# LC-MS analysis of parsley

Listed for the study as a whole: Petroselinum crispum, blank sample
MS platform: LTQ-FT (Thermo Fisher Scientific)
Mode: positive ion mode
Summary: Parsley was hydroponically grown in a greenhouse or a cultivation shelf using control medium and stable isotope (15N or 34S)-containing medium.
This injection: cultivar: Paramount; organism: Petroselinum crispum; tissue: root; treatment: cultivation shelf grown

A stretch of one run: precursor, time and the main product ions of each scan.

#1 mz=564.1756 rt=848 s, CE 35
# MZ	rel_int
270.189	24.8
292.221	17.2
360.149	24.8
361.207	28.8
371.793	17.1
411.666	23.4
417.237	14.9
418.216	14.3
432.231	64.6
453.039	100.0
502.352	14.0
522.904	25.3
545.834	54.9
546.561	16.6

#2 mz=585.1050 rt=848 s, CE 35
# MZ	rel_int
320.862	13.9
343.411	15.5
363.240	12.7
381.179	100.0
409.270	12.6
422.375	19.5
423.182	51.7
451.278	17.6
455.205	16.1
493.174	18.1
494.664	11.1
523.215	10.8
566.645	43.8
567.417	49.0

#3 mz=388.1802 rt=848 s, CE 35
# MZ	rel_int
144.997	9.8
162.851	19.7
203.109	2.3
208.967	66.8
252.234	3.5
255.968	11.9
273.821	3.3
299.875	100.0
324.980	71.4
341.991	9.0
343.937	33.8
369.377	2.4
370.383	25.0
371.204	11.4

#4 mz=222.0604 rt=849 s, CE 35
# MZ	rel_int
112.974	8.5
143.016	1.3
152.015	1.2
169.001	9.6
186.835	100.0
204.017	10.4
204.889	13.3

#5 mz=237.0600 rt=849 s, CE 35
# MZ	rel_int
107.994	9.8
123.089	18.2
151.080	7.4
166.064	17.8
180.114	9.4
181.103	14.6
186.114	7.6
186.999	19.3
189.088	11.3
191.036	34.2
204.010	20.0
204.891	100.0
209.141	8.6
219.142	42.5

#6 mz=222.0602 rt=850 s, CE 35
# MZ	rel_int
112.908	60.6
129.980	3.2
143.004	5.8
152.084	5.4
168.961	68.0
170.215	1.1
174.909	2.1
176.012	4.6
202.162	2.0
204.047	69.7
204.857	100.0

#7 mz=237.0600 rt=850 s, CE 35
# MZ	rel_int
108.057	6.6
113.007	6.7
123.103	10.8
166.137	23.4
167.211	5.0
177.146	6.6
180.041	9.9
181.098	8.1
186.906	48.5
191.170	20.8
195.071	4.6
204.953	100.0
207.157	4.8
219.133	44.6

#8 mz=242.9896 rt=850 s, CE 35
# MZ	rel_int
127.976	13.2
145.053	14.9
183.012	16.6
190.019	16.8
195.976	100.0
197.115	51.2
201.149	8.1
207.195	12.2
215.215	7.6
224.124	18.4
225.239	81.3
226.148	13.9
229.158	7.7
234.117	12.1

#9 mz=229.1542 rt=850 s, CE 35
# MZ	rel_int
70.007	16.9
113.992	4.6
123.994	7.1
126.101	2.1
141.997	100.0
169.992	8.9
193.029	1.1
211.095	1.6

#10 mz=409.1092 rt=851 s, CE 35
# MZ	rel_int
130.028	26.2
147.060	100.0
231.028	53.6
232.105	37.9
233.129	17.6
274.112	64.8
291.956	18.5
307.160	93.2
317.075	19.7
334.078	17.3
344.091	23.5
349.137	22.5
362.224	18.6
390.990	98.9

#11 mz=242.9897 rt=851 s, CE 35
# MZ	rel_int
83.954	10.2
116.085	8.7
129.007	11.1
135.063	11.4
165.013	18.3
167.881	11.5
180.046	12.1
189.045	9.0
196.173	100.0
197.164	29.8
211.179	12.1
224.058	31.3
225.160	50.9
226.074	45.7

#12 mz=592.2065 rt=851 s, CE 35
# MZ	rel_int
246.176	29.7
377.154	26.5
386.965	18.5
389.228	28.8
407.091	22.4
411.254	24.1
430.212	23.9
441.687	31.2
476.263	48.1
511.340	19.0
530.469	23.2
547.966	27.7
573.249	57.2
574.285	100.0

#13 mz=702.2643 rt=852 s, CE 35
# MZ	rel_int
282.176	18.3
308.336	16.3
497.771	23.0
500.136	15.2
502.202	29.6
540.247	66.4
551.319	39.7
569.446	33.4
572.241	18.2
580.081	100.0
653.164	15.4
659.053	16.4
683.397	42.6
684.260	68.6

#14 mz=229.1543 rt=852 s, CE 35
# MZ	rel_int
69.960	16.9
114.011	2.9
124.047	8.2
126.060	3.2
141.980	100.0
169.975	11.5
193.071	1.6
211.107	1.7

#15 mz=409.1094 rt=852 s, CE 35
# MZ	rel_int
130.056	20.3
147.062	30.6
231.127	60.6
245.903	19.4
274.277	39.1
280.163	24.6
307.160	62.3
317.164	24.0
319.356	20.9
348.818	18.8
365.000	32.7
372.829	18.0
391.058	100.0
399.872	18.6

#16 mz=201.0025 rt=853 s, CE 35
# MZ	rel_int
182.940	100.0

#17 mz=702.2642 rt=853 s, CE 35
# MZ	rel_int
250.149	10.4
475.325	7.1
496.703	6.7
498.079	26.1
502.221	13.8
504.409	27.5
521.176	23.3
522.192	9.2
540.270	19.6
544.102	7.7
570.163	41.9
580.169	100.0
683.993	36.0
684.676	8.2

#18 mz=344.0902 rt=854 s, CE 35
# MZ	rel_int
181.927	1.1
197.150	1.9
225.128	4.2
269.078	40.6
280.113	2.5
287.255	1.4
298.254	2.7
326.159	100.0
327.273	1.8

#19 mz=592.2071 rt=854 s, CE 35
# MZ	rel_int
240.293	13.7
245.168	18.1
342.971	18.1
394.265	14.6
440.301	22.2
445.273	14.0
446.331	21.0
458.030	45.9
459.166	17.3
481.460	18.1
504.208	11.6
556.937	11.7
568.622	15.2
574.256	100.0

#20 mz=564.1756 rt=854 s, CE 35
# MZ	rel_int
283.065	11.6
343.018	6.8
361.193	16.9
385.142	81.0
403.087	100.0
410.861	4.0
431.098	12.8
432.385	4.2
435.134	6.0
453.290	3.3
454.183	7.0
467.010	5.7
475.225	4.3
546.818	12.8

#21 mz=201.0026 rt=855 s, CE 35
# MZ	rel_int
182.939	100.0

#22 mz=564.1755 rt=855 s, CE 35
# MZ	rel_int
283.236	7.5
312.936	7.0
342.981	18.6
359.860	10.3
361.113	14.9
365.122	4.1
385.145	100.0
403.163	80.1
431.030	16.7
432.055	5.7
433.034	4.0
436.060	4.4
454.411	5.4
547.232	6.8

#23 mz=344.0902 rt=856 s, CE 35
# MZ	rel_int
196.990	2.1
225.020	4.0
269.159	41.2
280.158	2.0
287.219	1.6
298.197	2.6
326.170	100.0
327.251	1.7

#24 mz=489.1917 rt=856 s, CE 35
# MZ	rel_int
147.032	42.8
245.069	85.6
274.720	38.8
285.144	56.4
317.241	46.1
342.130	26.7
385.303	30.3
388.076	27.7
408.287	31.7
427.295	29.7
444.999	38.1
470.670	79.3
471.330	100.0
480.227	33.7

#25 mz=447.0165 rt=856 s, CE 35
# MZ	rel_int
151.983	100.0
243.112	55.5
248.999	58.6
313.071	14.1
314.163	65.3
315.267	13.8
354.986	83.3
359.219	12.3
383.152	15.3
388.198	16.9
392.961	13.6
411.144	29.2
428.317	29.8
429.206	42.0

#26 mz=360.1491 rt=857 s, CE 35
# MZ	rel_int
126.999	4.2
198.180	6.9
269.044	66.2
270.211	10.6
277.781	5.3
289.931	9.5
306.998	6.5
315.179	59.8
324.935	70.3
326.006	44.1
341.866	6.5
342.911	100.0
344.001	43.1
351.887	4.3

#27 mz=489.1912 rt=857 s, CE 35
# MZ	rel_int
147.141	26.9
245.260	44.8
285.082	13.8
326.323	13.9
327.052	21.2
359.197	24.8
360.034	37.4
374.160	35.9
401.204	19.5
426.930	16.3
437.244	19.7
445.107	20.8
465.796	12.1
471.127	100.0

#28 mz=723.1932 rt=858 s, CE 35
# MZ	rel_int
232.957	9.7
254.944	6.1
380.991	17.0
441.208	9.2
465.943	8.7
513.290	21.1
523.180	19.2
537.333	14.9
543.113	6.7
561.232	24.4
594.373	23.2
661.724	6.7
695.669	22.2
704.937	100.0

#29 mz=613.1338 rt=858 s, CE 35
# MZ	rel_int
355.166	80.0
361.010	2.2
409.180	10.8
430.959	2.7
449.133	2.4
466.378	11.8
479.068	2.0
483.192	3.1
484.289	100.0
489.159	3.3
510.713	2.5
538.174	1.9
593.771	3.4
595.313	30.0

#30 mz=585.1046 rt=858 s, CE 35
# MZ	rel_int
303.000	31.5
343.228	22.4
367.043	21.1
381.059	36.0
382.127	43.6
386.078	18.7
404.977	36.9
415.302	20.5
423.148	50.7
453.688	27.1
493.216	29.4
523.207	50.5
567.123	100.0
568.349	27.7

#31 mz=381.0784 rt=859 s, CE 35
# MZ	rel_int
147.979	1.7
201.019	23.4
216.081	9.8
216.885	2.1
218.940	24.7
232.997	12.7
234.010	12.9
251.017	100.0
252.170	17.0
293.108	1.8
313.750	3.3
350.702	2.2
362.445	10.9
363.169	6.1

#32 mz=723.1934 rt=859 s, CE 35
# MZ	rel_int
324.921	94.1
366.072	59.7
454.070	100.0
461.470	39.3
481.457	46.1
501.071	83.2
523.213	49.5
591.120	63.1
678.514	93.3
686.621	29.4
691.112	52.7
705.121	56.2

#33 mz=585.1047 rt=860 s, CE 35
# MZ	rel_int
303.171	27.8
342.952	26.3
344.067	22.8
380.923	35.4
382.241	46.1
386.076	52.2
405.237	33.4
423.227	100.0
455.257	22.1
493.085	65.9
505.098	29.9
523.190	23.3
567.141	90.3
568.065	66.1

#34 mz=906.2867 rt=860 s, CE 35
# MZ	rel_int
325.131	33.2
426.506	15.3
428.879	47.9
480.495	31.6
642.076	9.6
702.206	12.8
730.262	13.7
773.231	43.0
774.352	63.6
788.775	59.4
801.402	19.4
831.145	25.3
843.414	100.0

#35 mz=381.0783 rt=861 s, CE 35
# MZ	rel_int
179.062	3.6
201.065	33.2
216.129	5.8
219.081	27.6
233.097	17.6
234.008	4.5
235.112	1.9
251.133	100.0
252.227	14.3
314.077	1.5
337.065	1.6
345.346	1.9
362.131	3.8
363.136	9.0

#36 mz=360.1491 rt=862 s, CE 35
# MZ	rel_int
199.069	8.1
269.135	33.7
270.148	6.5
276.816	6.9
288.919	12.4
290.083	16.0
307.097	10.0
308.033	8.8
315.281	43.3
324.805	60.1
325.934	85.8
342.366	13.4
343.079	100.0
344.017	63.4

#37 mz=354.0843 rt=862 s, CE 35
# MZ	rel_int
130.051	1.4
132.974	14.1
150.056	100.0
194.035	6.6
264.034	2.0
273.133	8.8
279.097	1.5
308.150	3.2
310.105	3.3
317.718	2.2
318.385	1.4
323.053	1.5
336.203	10.0
345.662	3.5

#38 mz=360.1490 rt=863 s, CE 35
# MZ	rel_int
127.027	4.4
144.952	3.4
162.893	6.5
179.992	6.4
198.038	7.4
258.927	3.5
288.170	2.3
288.927	19.8
306.235	2.3
306.991	14.5
324.338	31.5
324.944	100.0
342.229	13.3
342.894	70.2

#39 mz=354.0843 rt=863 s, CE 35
# MZ	rel_int
104.057	1.6
129.898	2.5
133.006	15.4
149.982	100.0
194.130	6.2
257.958	1.2
273.160	6.9
287.168	1.9
293.298	1.6
309.193	2.4
322.080	1.5
335.110	3.1
336.320	6.4
337.239	1.4

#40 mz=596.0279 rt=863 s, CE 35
# MZ	rel_int
277.165	3.4
307.008	3.5
314.981	3.2
350.956	1.9
368.882	2.2
375.004	8.0
397.105	5.4
399.010	5.2
415.056	1.9
416.078	4.5
417.046	100.0
433.962	13.7
435.028	92.8
462.870	2.9

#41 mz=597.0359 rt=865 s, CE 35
# MZ	rel_int
277.074	2.5
307.055	3.4
314.952	4.4
338.991	1.4
351.101	2.0
369.118	2.0
375.042	7.0
396.880	5.8
397.903	1.4
398.988	3.9
417.042	100.0
433.890	15.0
435.117	91.1
463.005	4.7

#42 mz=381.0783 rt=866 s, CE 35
# MZ	rel_int
189.231	3.9
201.058	92.4
202.021	9.8
219.015	100.0
220.152	5.8
234.074	4.5
236.148	4.4
251.006	25.7
252.127	38.2
253.177	20.7
290.982	3.5
345.061	5.0
363.075	47.5
364.174	17.3

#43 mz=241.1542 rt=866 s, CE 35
# MZ	rel_int
70.021	1.4
83.948	21.2
98.018	4.4
100.023	1.8
126.035	2.6
128.009	29.6
144.095	16.2
158.075	2.9
168.133	5.2
195.032	2.7
196.075	100.0
213.212	6.4
223.099	2.0

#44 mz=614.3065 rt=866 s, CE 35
# MZ	rel_int
355.318	93.2
356.181	100.0
387.234	12.5
405.989	19.7
410.105	28.1
443.227	15.8
464.788	17.2
479.099	15.8
480.059	21.0
484.458	26.4
485.266	88.6
509.248	16.0
596.348	45.4
605.082	24.7

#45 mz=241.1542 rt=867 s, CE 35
# MZ	rel_int
83.948	24.3
98.090	2.8
100.119	1.5
126.030	2.9
128.058	33.0
143.990	16.7
152.129	1.1
158.024	2.8
168.181	4.1
195.250	5.2
196.087	100.0
213.178	6.3
223.225	2.6

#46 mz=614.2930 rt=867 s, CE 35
# MZ	rel_int
210.942	15.5
285.022	16.9
355.188	90.3
356.120	100.0
405.161	18.2
406.177	16.8
451.974	23.3
466.178	21.2
484.169	76.6
485.228	67.1
498.102	14.3
523.687	29.3
595.204	20.5
596.179	43.2

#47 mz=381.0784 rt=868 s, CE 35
# MZ	rel_int
203.105	11.0
219.225	8.3
220.122	8.8
221.021	17.1
253.137	25.4
254.209	9.8
293.018	8.4
295.149	8.8
316.218	7.1
329.010	19.8
337.005	8.3
347.142	35.9
364.226	9.7
365.148	100.0

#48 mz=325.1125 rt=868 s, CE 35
# MZ	rel_int
212.107	2.7
263.118	1.1
268.172	100.0
269.190	18.2
307.150	1.8

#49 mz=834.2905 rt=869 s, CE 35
# MZ	rel_int
351.965	88.6
355.781	18.5
356.959	23.1
415.024	19.5
471.711	100.0
480.489	20.0
528.896	18.0
592.558	33.1
633.923	82.7
641.954	15.0
653.813	26.7
657.504	12.7
672.016	17.7
702.090	17.8

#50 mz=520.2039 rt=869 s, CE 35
# MZ	rel_int
150.011	100.0
223.178	5.4
238.973	9.0
291.171	6.4
294.762	20.3
296.370	5.0
371.285	19.4
372.894	6.8
386.344	5.9
419.220	10.0
456.805	9.6
501.404	13.3
502.209	87.8
503.004	11.8

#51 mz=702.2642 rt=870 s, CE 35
# MZ	rel_int
456.794	18.0
502.930	100.0
504.341	39.4
528.915	43.8
540.804	47.0
541.467	49.5
556.254	72.9
581.148	14.1
604.953	17.7
610.273	24.3
627.147	21.5
684.667	40.8
685.523	77.4
686.546	22.4

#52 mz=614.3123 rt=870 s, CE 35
# MZ	rel_int
324.885	26.5
355.229	65.7
356.229	59.1
413.057	35.6
443.229	69.3
452.074	38.4
466.339	84.0
484.316	77.2
485.252	51.1
508.030	23.9
516.017	25.2
539.185	31.6
541.303	27.5
596.418	100.0

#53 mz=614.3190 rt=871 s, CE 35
# MZ	rel_int
307.847	10.9
355.090	34.6
356.331	40.2
421.262	13.2
422.382	7.9
438.887	14.8
440.176	9.9
443.219	12.9
452.081	17.6
485.150	100.0
567.890	9.0
578.212	8.4
596.603	8.7
606.084	8.8

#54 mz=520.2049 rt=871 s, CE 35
# MZ	rel_int
150.041	100.0
294.921	9.7
312.060	6.5
340.765	11.9
370.905	15.2
373.224	5.1
391.020	9.3
404.712	8.7
456.880	20.8
472.384	13.1
473.269	7.8
484.195	8.7
485.354	4.5
502.222	49.1

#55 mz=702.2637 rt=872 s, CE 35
# MZ	rel_int
433.149	27.2
472.435	21.6
503.025	73.1
521.047	69.7
537.291	36.3
541.055	21.5
569.234	100.0
580.992	64.0
615.053	77.4
616.006	23.9
650.296	29.0
659.439	21.5
684.691	43.2
686.388	29.8

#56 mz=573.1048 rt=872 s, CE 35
# MZ	rel_int
260.918	5.9
321.045	5.4
350.760	5.1
365.166	19.7
373.126	2.9
381.073	19.3
393.190	12.6
411.421	6.4
423.162	4.2
439.195	22.1
469.112	6.6
511.096	3.2
537.249	18.8
555.256	100.0

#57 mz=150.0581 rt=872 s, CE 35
# MZ	rel_int
102.037	1.2
103.942	33.4
132.936	100.0

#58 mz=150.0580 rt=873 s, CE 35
# MZ	rel_int
103.964	32.6
132.952	100.0

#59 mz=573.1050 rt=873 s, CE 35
# MZ	rel_int
261.177	3.7
278.055	3.3
320.914	12.0
365.156	12.3
373.214	5.3
381.040	21.7
393.166	9.8
409.369	4.2
411.161	20.6
439.103	22.8
469.249	10.7
537.113	9.8
554.404	5.3
555.249	100.0

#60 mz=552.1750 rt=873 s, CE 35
# MZ	rel_int
314.959	6.1
322.381	11.2
402.984	8.4
407.340	11.9
423.120	36.1
431.040	18.5
437.350	13.2
447.950	12.1
454.063	100.0
462.954	8.1
490.010	11.2
507.901	11.0
533.239	30.2
534.113	27.3

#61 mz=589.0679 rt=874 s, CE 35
# MZ	rel_int
277.058	12.2
289.057	2.5
306.185	2.0
307.061	21.2
319.113	5.0
337.059	6.3
366.967	21.9
373.049	4.2
391.018	15.2
396.974	26.2
409.049	69.9
426.415	6.5
427.155	100.0
571.136	8.3

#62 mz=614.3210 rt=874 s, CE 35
# MZ	rel_int
186.034	17.7
355.321	28.1
356.259	37.7
371.147	12.0
388.289	12.6
406.220	18.6
410.318	10.0
422.204	32.0
438.932	11.0
443.451	21.5
452.214	16.4
483.997	16.2
485.271	100.0
596.385	31.7

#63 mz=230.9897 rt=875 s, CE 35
# MZ	rel_int
70.073	19.7
71.069	5.5
136.932	4.7
142.030	51.2
143.112	100.0
144.115	10.5
169.091	8.5
171.128	11.7
184.966	15.1
187.004	6.5
189.796	15.0
212.189	9.7
213.097	44.1
214.012	7.3

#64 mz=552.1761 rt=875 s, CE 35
# MZ	rel_int
274.961	17.3
314.864	30.6
346.146	19.4
360.327	16.7
363.916	8.1
389.313	11.2
408.394	10.7
423.143	67.9
454.037	50.4
478.845	14.3
485.135	7.6
508.270	26.9
533.983	100.0
543.306	16.0

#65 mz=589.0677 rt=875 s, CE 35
# MZ	rel_int
276.971	12.2
289.032	1.5
306.975	23.4
319.071	5.0
336.938	7.4
366.966	25.2
373.050	1.5
391.047	15.0
397.052	20.9
409.080	60.6
426.997	100.0
544.038	2.4
570.471	2.3
571.125	6.9

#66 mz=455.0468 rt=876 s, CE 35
# MZ	rel_int
263.043	2.0
307.104	2.2
319.090	2.7
321.151	2.3
323.089	1.0
349.058	14.9
351.038	2.8
367.100	1.4
391.158	1.2
393.193	5.7
409.147	2.6
419.098	12.1
437.012	100.0

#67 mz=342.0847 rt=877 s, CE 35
# MZ	rel_int
104.002	3.0
117.968	5.1
124.081	6.9
132.891	9.1
150.037	100.0
174.958	3.6
209.156	3.8
213.165	4.6
300.954	7.9
307.137	5.9
314.392	12.2
323.241	4.5
325.196	4.8
333.213	5.5

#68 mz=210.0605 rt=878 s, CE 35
# MZ	rel_int
175.007	6.9
192.896	100.0

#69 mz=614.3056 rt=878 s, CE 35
# MZ	rel_int
249.300	24.5
269.138	21.8
303.179	27.4
355.151	100.0
356.115	31.8
406.064	36.4
411.232	21.6
439.810	25.8
465.003	24.8
509.974	30.0
541.172	26.1
564.657	63.9
595.777	30.6
597.052	25.2

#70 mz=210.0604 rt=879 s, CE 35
# MZ	rel_int
174.979	6.2
192.880	100.0

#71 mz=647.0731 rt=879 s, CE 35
# MZ	rel_int
333.142	4.5
421.045	9.7
437.181	3.3
438.279	11.7
439.131	100.0
445.974	2.5
447.115	11.3
455.001	94.9
464.232	3.7
496.873	1.4
513.378	2.2
549.161	2.4
628.643	1.8
629.461	1.1

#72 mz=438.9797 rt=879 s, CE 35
# MZ	rel_int
305.105	3.6
315.054	2.3
333.046	7.9
335.028	2.1
359.140	1.5
376.949	5.2
394.034	48.1
395.015	9.4
402.972	10.2
420.940	100.0

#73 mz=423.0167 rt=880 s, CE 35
# MZ	rel_int
215.153	2.6
230.975	3.7
247.017	1.6
260.093	1.1
274.982	1.2
293.236	1.6
317.223	14.9
319.160	2.2
335.006	1.1
343.077	2.4
360.351	1.5
361.148	6.9
387.181	15.5
405.060	100.0

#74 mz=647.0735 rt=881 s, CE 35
# MZ	rel_int
304.122	1.9
402.962	2.6
421.086	9.3
436.972	4.7
438.137	5.6
439.146	100.0
445.970	3.0
446.812	2.0
454.321	13.9
455.120	64.3
462.234	1.3
514.364	1.3
600.005	1.3
629.345	2.4

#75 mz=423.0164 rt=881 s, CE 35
# MZ	rel_int
214.921	2.2
231.015	4.5
247.076	1.7
260.171	1.1
289.151	1.2
299.017	1.0
317.146	13.1
319.064	2.0
327.218	1.2
343.227	1.1
361.178	6.7
386.459	1.0
387.256	18.5
405.175	100.0

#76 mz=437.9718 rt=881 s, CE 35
# MZ	rel_int
304.997	3.2
315.069	1.8
333.016	6.7
335.104	1.5
359.057	1.3
377.073	4.8
394.024	41.9
395.112	8.1
403.040	10.4
420.945	100.0

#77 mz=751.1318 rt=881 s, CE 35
# MZ	rel_int
276.928	45.0
307.025	8.8
336.878	13.6
395.021	5.2
396.966	52.3
408.148	9.9
426.999	16.6
439.359	14.3
468.282	9.1
469.322	3.2
558.962	100.0
586.305	7.4
588.957	33.3
733.227	11.7

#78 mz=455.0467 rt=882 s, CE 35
# MZ	rel_int
263.054	1.9
303.020	1.4
306.997	2.5
319.076	2.2
321.155	1.7
323.110	1.4
349.086	13.8
350.998	3.3
367.016	1.4
393.086	5.7
409.039	2.0
419.048	10.2
437.070	100.0

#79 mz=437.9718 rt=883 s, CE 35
# MZ	rel_int
347.956	1.5
394.036	100.0
419.029	9.5
420.082	4.9

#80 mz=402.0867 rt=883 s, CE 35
# MZ	rel_int
127.137	6.8
205.064	82.4
222.808	5.8
240.093	6.7
302.936	8.1
320.387	5.6
321.008	79.2
330.947	5.6
339.102	100.0
340.206	5.7
356.039	9.5
367.195	6.3
383.239	7.2
384.463	26.9

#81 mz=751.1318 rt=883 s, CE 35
# MZ	rel_int
277.045	34.3
337.046	19.4
397.104	100.0
413.194	32.0
451.196	12.6
454.443	7.7
469.197	34.7
485.276	6.3
529.161	9.7
559.098	49.2
589.231	69.9
604.217	17.7
689.474	8.3
733.558	7.6

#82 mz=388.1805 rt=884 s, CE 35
# MZ	rel_int
127.019	2.4
145.048	10.9
150.141	2.6
163.036	24.1
208.767	100.0
219.041	2.2
292.271	2.3
324.950	89.8
341.856	3.6
344.083	16.5
347.110	2.3
369.263	6.8
369.943	4.7
370.717	36.9

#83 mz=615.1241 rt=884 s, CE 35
# MZ	rel_int
317.035	1.2
389.052	1.5
405.084	11.5
407.085	20.5
423.066	100.0

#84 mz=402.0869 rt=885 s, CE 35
# MZ	rel_int
127.021	4.1
186.863	4.4
205.066	66.5
208.860	7.5
209.974	5.4
240.077	4.7
320.846	66.0
338.405	21.3
339.012	100.0
356.088	4.9
358.052	5.5
366.822	10.1
384.311	13.6
385.061	8.6

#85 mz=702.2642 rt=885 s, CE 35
# MZ	rel_int
396.969	11.0
430.465	7.3
489.466	5.2
502.258	15.2
503.490	7.3
510.267	79.8
511.008	31.3
526.575	6.9
535.376	8.9
536.325	100.0
587.390	24.1
589.470	13.3
656.004	5.8
684.208	22.2

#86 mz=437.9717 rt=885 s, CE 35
# MZ	rel_int
394.006	100.0
418.992	9.4
420.095	4.5

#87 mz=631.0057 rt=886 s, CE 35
# MZ	rel_int
333.054	2.4
352.123	1.6
387.072	1.4
403.149	1.7
405.049	2.5
409.145	1.5
421.077	10.1
423.132	24.8
427.223	1.4
429.474	1.8
439.166	100.0
450.785	1.5
455.294	4.0
613.419	1.5

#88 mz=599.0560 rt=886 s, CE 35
# MZ	rel_int
239.093	1.3
316.694	1.3
363.008	1.2
377.061	1.2
389.125	8.4
407.085	100.0
423.500	1.8
425.223	1.3
435.774	1.3
437.124	3.1
546.950	1.3

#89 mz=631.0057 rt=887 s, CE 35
# MZ	rel_int
349.143	2.2
387.082	1.0
420.934	3.7
423.084	17.9
437.006	1.3
438.989	100.0
455.167	3.3
533.235	1.3
549.820	1.9
564.329	1.8
613.758	1.3

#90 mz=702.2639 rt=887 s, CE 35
# MZ	rel_int
244.001	29.2
315.748	27.4
371.983	50.9
438.675	84.6
491.454	90.7
494.202	44.6
497.018	22.3
506.884	23.8
511.209	71.8
536.249	100.0
569.223	27.2
626.304	55.0
658.453	25.4
684.458	87.5

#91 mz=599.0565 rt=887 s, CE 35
# MZ	rel_int
370.959	2.1
389.176	5.1
407.056	100.0
419.093	1.8
436.124	2.4
436.830	1.4
580.834	3.1
